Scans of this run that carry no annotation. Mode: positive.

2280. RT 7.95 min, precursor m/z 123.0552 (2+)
             Mass    norm. int. (%)
           80.049                 9
           82.053                43
           96.044                 2
          106.029                 1
          123.055               100

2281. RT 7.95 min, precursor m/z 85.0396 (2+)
             Mass    norm. int. (%)
           85.040               100
           85.076                 3

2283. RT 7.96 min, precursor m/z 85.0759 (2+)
             Mass    norm. int. (%)
           58.065                13
           68.050                20
           85.076               100

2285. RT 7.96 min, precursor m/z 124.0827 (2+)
             Mass    norm. int. (%)
           81.053                13
           82.053                25
           83.024                24
           83.056                46
           83.060               100

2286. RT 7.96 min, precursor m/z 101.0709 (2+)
             Mass    norm. int. (%)
           55.055                 5
           56.050                 3
           57.070                17
           59.061               100
           60.045                 9
          101.071                10

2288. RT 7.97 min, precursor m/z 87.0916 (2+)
             Mass    norm. int. (%)
           58.065                 1
           59.061                 4
           59.069                 1
           70.065                40
           87.092               100

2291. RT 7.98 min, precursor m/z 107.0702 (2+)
             Mass    norm. int. (%)
           63.044                 3
           66.034               100
           79.054                 5
           89.060                33
           91.054                 6
           91.624                 2

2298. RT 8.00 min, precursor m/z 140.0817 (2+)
             Mass    norm. int. (%)
           57.045                 7
           58.029               100
           72.081                 3
           81.021                 4
           98.071                42
           99.055                39
          122.071                23
          140.082                35

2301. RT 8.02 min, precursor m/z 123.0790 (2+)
             Mass    norm. int. (%)
           78.034                 4
           80.049                37
           82.053               100
           96.044                 9
          106.029                 3
          123.079                 5

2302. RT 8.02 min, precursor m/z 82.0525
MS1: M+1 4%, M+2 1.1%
             Mass    norm. int. (%)
           54.034                25
           55.038               100
           64.971                13
           67.029                14
           82.053                90

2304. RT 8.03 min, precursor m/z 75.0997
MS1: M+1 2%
             Mass    norm. int. (%)
           58.029                 1
           75.100               100

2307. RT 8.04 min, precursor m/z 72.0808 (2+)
             Mass    norm. int. (%)
           54.034                 1
           55.042                 2
           55.055                 5
           57.058                 2
           72.081               100

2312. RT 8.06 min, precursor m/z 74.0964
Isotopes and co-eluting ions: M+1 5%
             Mass    norm. int. (%)
           74.096               100

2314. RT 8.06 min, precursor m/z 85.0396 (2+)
             Mass    norm. int. (%)
           58.065                 1
           68.050                 1
           85.040               100

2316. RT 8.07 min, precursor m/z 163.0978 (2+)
             Mass    norm. int. (%)
           54.034               100
           55.055                12
           57.070                26
           81.045                65
           82.053                 5
           83.086                 2
           89.060                25
          101.096                 5
          107.070                 2
          122.071                49
          136.087                 5
          140.082                 2
          163.098                30

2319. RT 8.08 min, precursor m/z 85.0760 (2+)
             Mass    norm. int. (%)
           68.050                22
           85.076               100

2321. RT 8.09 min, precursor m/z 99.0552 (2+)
             Mass    norm. int. (%)
           55.038                 3
           56.050                10
           57.045                27
           58.029                37
           58.053                 4
           58.065                 5
           70.065                 3
           71.060                 7
           71.069                 3
           72.044                22
           81.070                 3
           82.048                12
           82.065                 7
           99.055               100

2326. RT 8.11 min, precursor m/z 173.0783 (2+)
             Mass    norm. int. (%)
           58.065                20
           59.049                 1
           72.081                 1
           74.096                 1
           86.060                 2
           86.096                 5
          100.112                24
          128.107                 4
          128.143                18
          173.078               100

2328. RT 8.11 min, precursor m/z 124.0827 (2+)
             Mass    norm. int. (%)
           73.816                18
           81.053                31
           82.053                29
           83.024                26
           83.056                56
           83.060               100

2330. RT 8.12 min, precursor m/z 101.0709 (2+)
             Mass    norm. int. (%)
           53.003                 2
           55.055                12
           56.050                 6
           57.070                40
           58.029                 2
           58.065                 5
           59.061               100
           60.045                10
           84.068                 2
          101.071                14

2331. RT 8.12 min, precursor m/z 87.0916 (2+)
             Mass    norm. int. (%)
           58.065                 1
           59.049                 1
           59.061                 4
           59.069                 1
           70.065                39
           87.092               100

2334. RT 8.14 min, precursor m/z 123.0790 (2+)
             Mass    norm. int. (%)
           78.034                 8
           80.049               100
           82.053                83
           96.044                22
          106.029                 6

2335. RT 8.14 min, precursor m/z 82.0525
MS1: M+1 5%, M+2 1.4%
             Mass    norm. int. (%)
           54.034                54
           54.085                 6
           55.038                91
           67.029                13
           82.053               100

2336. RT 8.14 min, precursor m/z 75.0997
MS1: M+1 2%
             Mass    norm. int. (%)
           75.055                 1
           75.100               100

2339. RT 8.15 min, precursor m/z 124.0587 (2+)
             Mass    norm. int. (%)
           81.053                 7
           82.053                 6
           83.024                 6
           83.050                 3
           83.056                11
           83.060                23
          124.059               100

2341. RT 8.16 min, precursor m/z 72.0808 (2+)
             Mass    norm. int. (%)
           54.034                 1
           55.042                 2
           55.055                 5
           57.058                 2
           72.081               100

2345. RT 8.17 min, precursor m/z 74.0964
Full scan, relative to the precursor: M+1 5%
             Mass    norm. int. (%)
           74.096               100

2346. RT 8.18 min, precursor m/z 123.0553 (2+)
             Mass    norm. int. (%)
           78.034                 1
           80.049                 9
           82.053                15
           96.044                 2
          106.029                 1
          123.055               100

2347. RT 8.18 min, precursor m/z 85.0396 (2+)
             Mass    norm. int. (%)
           58.065                 1
           68.050                 1
           85.040               100

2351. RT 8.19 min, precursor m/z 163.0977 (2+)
             Mass    norm. int. (%)
           54.034               100
           55.055                13
           57.070                39
           81.045                71
           82.053                 6
           83.085                 6
           89.060                31
          101.096                 5
          107.070                 5
          122.071                53
          136.087                 3
          140.082                 2
          163.098                36

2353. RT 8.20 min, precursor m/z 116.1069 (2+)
             Mass    norm. int. (%)
           72.081               100
           74.096                 2
           88.076                 2
           98.071                 7
           98.096                 6
          116.107                 9

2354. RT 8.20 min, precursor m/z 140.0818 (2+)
             Mass    norm. int. (%)
           56.050                 2
           57.045                 7
           58.029               100
           70.065                 2
           72.081                 3
           81.021                 4
           98.071                55
           98.096                 3
           99.055                40
           99.100                 2
          122.071                32
          140.082                41

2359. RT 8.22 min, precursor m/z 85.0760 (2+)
             Mass    norm. int. (%)
           58.065                17
           85.076               100

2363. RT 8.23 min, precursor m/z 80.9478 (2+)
             Mass    norm. int. (%)
           54.034               100
           80.948                 5

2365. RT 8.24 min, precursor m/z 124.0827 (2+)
             Mass    norm. int. (%)
           81.053                35
           82.053                20
           83.024                20
           83.056                47
           83.060               100

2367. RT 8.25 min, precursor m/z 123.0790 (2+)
             Mass    norm. int. (%)
           78.034                 7
           80.049               100
           82.053                94
           96.044                26
          106.029                 8

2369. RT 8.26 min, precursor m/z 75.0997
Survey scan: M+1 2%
             Mass    norm. int. (%)
           58.029                 1
           75.100               100

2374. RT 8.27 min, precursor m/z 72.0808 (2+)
             Mass    norm. int. (%)
           55.042                 1
           55.055                 6
           57.058                 2
           72.081               100

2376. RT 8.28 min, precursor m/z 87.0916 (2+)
             Mass    norm. int. (%)
           59.061                 3
           70.065                38
           87.092               100

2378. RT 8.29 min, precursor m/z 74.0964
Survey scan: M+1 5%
             Mass    norm. int. (%)
           74.096               100

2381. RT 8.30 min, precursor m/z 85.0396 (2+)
             Mass    norm. int. (%)
           58.065                 1
           68.050                 1
           85.040               100

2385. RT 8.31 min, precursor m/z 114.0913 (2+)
             Mass    norm. int. (%)
           55.055                 2
           58.065                 5
           60.056                 1
           69.070                 3
           70.065                 5
           71.068                 2
           72.081                26
           79.054                 4
           86.060                 8
           86.096                 3
           96.081                 5
           97.065                 2
           97.084                 2
          114.091               100

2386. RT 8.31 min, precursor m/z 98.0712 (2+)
             Mass    norm. int. (%)
           54.034                18
           55.055                 3
           56.037                 3
           56.050                11
           57.021                 3
           57.045                23
           69.057                 3
           70.065                26
           71.060                 4
           79.054                 2
           81.045                64
           81.070                 4
           98.071               100

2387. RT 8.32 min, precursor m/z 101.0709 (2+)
             Mass    norm. int. (%)
           53.003                 3
           55.055                14
           56.050                 4
           57.070                49
           58.029                 2
           58.065                 4
           59.061               100
           60.045                11
           84.068                 3
          101.071                12

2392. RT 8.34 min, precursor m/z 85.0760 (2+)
             Mass    norm. int. (%)
           58.065                10
           68.050                13
           85.076               100

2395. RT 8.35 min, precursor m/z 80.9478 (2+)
             Mass    norm. int. (%)
           54.034               100
           80.948                 9

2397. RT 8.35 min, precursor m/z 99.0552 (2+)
             Mass    norm. int. (%)
           55.037                 2
           56.050                12
           57.045                28
           58.029                26
           58.065                 2
           70.065                 2
           71.049                 4
           71.060                 4
           71.069                 4
           72.044                23
           79.054                 2
           82.048                14
           82.065                 7
           99.055               100

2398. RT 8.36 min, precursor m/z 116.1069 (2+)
             Mass    norm. int. (%)
           71.049                 2
           72.081               100
           74.096                 3
           88.076                 2
           98.071                10
           98.096                 6
          116.107                 9

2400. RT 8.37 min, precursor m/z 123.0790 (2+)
             Mass    norm. int. (%)
           78.034                 8
           80.049                98
           82.053               100
           96.044                25
          106.029                10

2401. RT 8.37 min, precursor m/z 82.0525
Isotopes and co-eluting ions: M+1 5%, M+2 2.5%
             Mass    norm. int. (%)
           51.013                15
           54.034                22
           55.038                46
           82.053               100

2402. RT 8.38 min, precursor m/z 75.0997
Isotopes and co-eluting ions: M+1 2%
             Mass    norm. int. (%)
           75.055                 1
           75.100               100

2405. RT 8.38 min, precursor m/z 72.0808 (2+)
             Mass    norm. int. (%)
           54.034                 1
           55.042                 2
           55.055                 5
           57.058                 2
           72.081               100

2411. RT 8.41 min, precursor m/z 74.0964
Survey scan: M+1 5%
             Mass    norm. int. (%)
           74.096               100

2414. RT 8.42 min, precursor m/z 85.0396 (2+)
             Mass    norm. int. (%)
           58.065                 1
           68.050                 2
           85.040               100

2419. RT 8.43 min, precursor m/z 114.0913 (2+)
             Mass    norm. int. (%)
           55.055                 1
           58.065                 4
           68.050                 1
           69.070                 3
           70.065                 4
           71.069                 1
           72.081                22
           79.054                 4
           86.060                 6
           86.096                 3
           96.081                 4
           97.065                 2
           97.084                 2
          114.091               100

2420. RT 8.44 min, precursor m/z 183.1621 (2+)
             Mass    norm. int. (%)
           70.065                 7
           72.081                 9
           74.096               100
           81.070                 3
           87.092                 6
           95.085                 4
           96.081                 3
          105.034                 3
          123.080                 7
          125.107                 4
          126.128                 4
          138.128                 4
          139.123                11
          165.139                13

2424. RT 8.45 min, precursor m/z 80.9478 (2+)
             Mass    norm. int. (%)
           54.034               100
           80.948                12

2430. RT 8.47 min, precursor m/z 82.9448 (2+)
             Mass    norm. int. (%)
           53.003                 3
           53.039                 4
           55.055               100
           56.013                 3
           56.050                87
           82.945                28

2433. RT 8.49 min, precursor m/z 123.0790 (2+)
             Mass    norm. int. (%)
           78.034                 6
           80.049                90
           82.053               100
           96.044                24
          106.029                 9

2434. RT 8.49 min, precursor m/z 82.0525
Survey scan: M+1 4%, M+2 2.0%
             Mass    norm. int. (%)
           54.034                32
           55.038               100
           67.029                23
           82.053                96

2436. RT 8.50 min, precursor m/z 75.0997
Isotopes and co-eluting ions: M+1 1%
             Mass    norm. int. (%)
           75.055                 1
           75.100               100

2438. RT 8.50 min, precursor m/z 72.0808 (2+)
             Mass    norm. int. (%)
           55.042                 1
           55.055                 6
           57.058                 2
           72.081               100

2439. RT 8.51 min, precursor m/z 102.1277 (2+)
             Mass    norm. int. (%)
           57.070                13
           58.065                 4
           58.074                 1
           59.061                 1
           60.045                 1
           60.056                 1
           60.064                 1
           60.081                 1
           72.081                 2
           74.060                 2
           74.096                 9
           84.081                 1
          102.128               100

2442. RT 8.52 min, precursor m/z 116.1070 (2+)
             Mass    norm. int. (%)
           60.056                 3
           72.056                 3
           72.081               100
           74.060                 2
           74.096                 3
           98.071                20
           98.096                 5
          116.107                 9

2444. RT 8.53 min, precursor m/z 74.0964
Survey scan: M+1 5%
             Mass    norm. int. (%)
           74.096               100

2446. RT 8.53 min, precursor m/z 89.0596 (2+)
             Mass    norm. int. (%)
           58.029                19
           60.954                 3
           71.069                 4
           72.044                14
           72.081                15
           74.785                 2
           81.831                 2
           83.119                 3
           89.060               100
           93.970                 3
           96.351                 3
           97.127                 3
          100.713                 2
          106.334                 3

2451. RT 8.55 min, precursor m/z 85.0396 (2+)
             Mass    norm. int. (%)
           58.065                 1
           68.050                 2
           85.040               100
           91.622                 2

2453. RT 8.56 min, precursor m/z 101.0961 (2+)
             Mass    norm. int. (%)
           53.003                 6
           55.055                25
           56.050                 5
           57.070                91
           58.065                 7
           59.061               100
           60.045                12
           83.060                 2

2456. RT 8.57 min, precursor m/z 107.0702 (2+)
             Mass    norm. int. (%)
           51.455                 2
           57.703                 2
           63.044                 6
           64.324                 3
           66.034                 6
           68.239                 3
           69.813                 2
           73.392                 2
           76.579                 3
           86.067                 2
           89.060               100
          105.070                 4
          107.070                 5
          119.508                 3

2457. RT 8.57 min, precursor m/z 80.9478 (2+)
             Mass    norm. int. (%)
           54.034               100
           80.948                46

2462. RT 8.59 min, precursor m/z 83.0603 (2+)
             Mass    norm. int. (%)
           53.003                 2
           53.039                 2
           55.055               100
           56.013                 3
           56.050                73
           83.060                73

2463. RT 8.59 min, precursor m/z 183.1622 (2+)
             Mass    norm. int. (%)
           70.065                13
           72.081                11
           74.096               100
           81.070                 3
           87.092                13
           95.086                 3
          123.080                14
          125.107                 8
          126.128                 3
          137.096                 6
          139.123                16
          140.126                 7
          142.123                 7
          165.139                26

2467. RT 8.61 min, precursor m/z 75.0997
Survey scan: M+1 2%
             Mass    norm. int. (%)
           75.055                 1
           75.100               100

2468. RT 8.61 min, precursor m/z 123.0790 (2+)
             Mass    norm. int. (%)
           80.049                32
           81.070                 3
           82.053               100
           96.044                 8
          106.029                 2
          123.080                 9

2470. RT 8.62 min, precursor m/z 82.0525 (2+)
             Mass    norm. int. (%)
           54.034                29
           55.038                98
           55.455                12
           59.957                11
           60.366                11
           64.471                11
           66.957                 9
           74.007                11
           82.053               100
           86.767                11
           91.055                12
           93.487                11
           96.320                11
           97.502                13

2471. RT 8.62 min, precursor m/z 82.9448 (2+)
             Mass    norm. int. (%)
           53.039                 3
           55.055               100
           56.050                66
           82.945                41

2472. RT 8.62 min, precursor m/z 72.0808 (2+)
             Mass    norm. int. (%)
           55.055                 7
           57.058                 2
           72.081               100

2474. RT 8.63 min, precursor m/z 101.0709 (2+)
             Mass    norm. int. (%)
           53.003                 6
           55.055                28
           56.050                 4
           57.070               100
           58.065                 4
           59.061                83
           60.045                 9
          101.071                10

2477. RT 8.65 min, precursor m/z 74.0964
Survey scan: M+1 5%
             Mass    norm. int. (%)
           74.096               100

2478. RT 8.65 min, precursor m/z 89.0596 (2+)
             Mass    norm. int. (%)
           50.916                 3
           51.794                 3
           58.029                24
           66.735                 3
           67.860                 3
           70.547                 3
           72.044                20
           72.081                19
           78.261                 3
           82.835                 3
           87.348                 3
           89.060               100
           92.725                 3
          101.827                 3

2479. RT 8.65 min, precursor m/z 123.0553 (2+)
             Mass    norm. int. (%)
           80.049                10
           81.070                 1
           82.053                31
           96.044                 3
          106.029                 1
          123.055               100

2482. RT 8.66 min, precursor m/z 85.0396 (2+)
             Mass    norm. int. (%)
           58.065                 3
           67.054                 1
           68.050                 3
           85.040               100

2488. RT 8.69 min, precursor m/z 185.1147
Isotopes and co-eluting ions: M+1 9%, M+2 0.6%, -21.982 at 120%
             Mass    norm. int. (%)
           65.083                 1
           66.035                 1
           72.081                 2
           74.096                 2
           78.979                 1
           91.117                 1
           95.918                 1
          114.091                 2
          185.115               100

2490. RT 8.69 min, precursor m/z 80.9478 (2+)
             Mass    norm. int. (%)
           54.034               100
           79.054                 4
           80.948                46

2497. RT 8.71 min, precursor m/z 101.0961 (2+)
             Mass    norm. int. (%)
           53.003                 6
           55.055                28
           56.050                 4
           57.070               100
           58.065                 6
           59.061                82
           60.045                 8

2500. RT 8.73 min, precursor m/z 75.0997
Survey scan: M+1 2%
             Mass    norm. int. (%)
           75.100               100

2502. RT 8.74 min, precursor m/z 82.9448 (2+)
             Mass    norm. int. (%)
           55.055               100
           56.050                66
           82.945                49

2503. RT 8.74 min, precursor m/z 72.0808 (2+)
             Mass    norm. int. (%)
           55.055                 8
           57.058                 2
           72.081               100

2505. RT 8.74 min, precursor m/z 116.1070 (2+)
             Mass    norm. int. (%)
           60.056                 3
           70.065                 2
           72.056                 4
           72.081               100
           74.060                 3
           74.096                 4
           88.076                 2
           98.071                23
           98.096                 5
          116.107                10

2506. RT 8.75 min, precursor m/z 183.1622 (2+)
             Mass    norm. int. (%)
           70.065                22
           72.081                18
           74.096               100
           87.092                15
           95.086                11
           97.065                 7
          105.033                 8
          123.080                23
          125.107                11
          137.096                 4
          138.092                 4
          139.123                21
          142.123                 4
          165.139                31

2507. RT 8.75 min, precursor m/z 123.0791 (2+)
             Mass    norm. int. (%)
           80.049                21
           81.070                 4
           82.053               100
           95.086                 2
           96.044                 6
          123.080                15

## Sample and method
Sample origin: Mus musculus
MS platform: Thermo Exactive Plus Orbitrap
Time: 9 h
Treatment: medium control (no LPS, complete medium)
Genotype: wild type
Method: HILIC, positive mode
Material: bone marrow-derived macrophages
Run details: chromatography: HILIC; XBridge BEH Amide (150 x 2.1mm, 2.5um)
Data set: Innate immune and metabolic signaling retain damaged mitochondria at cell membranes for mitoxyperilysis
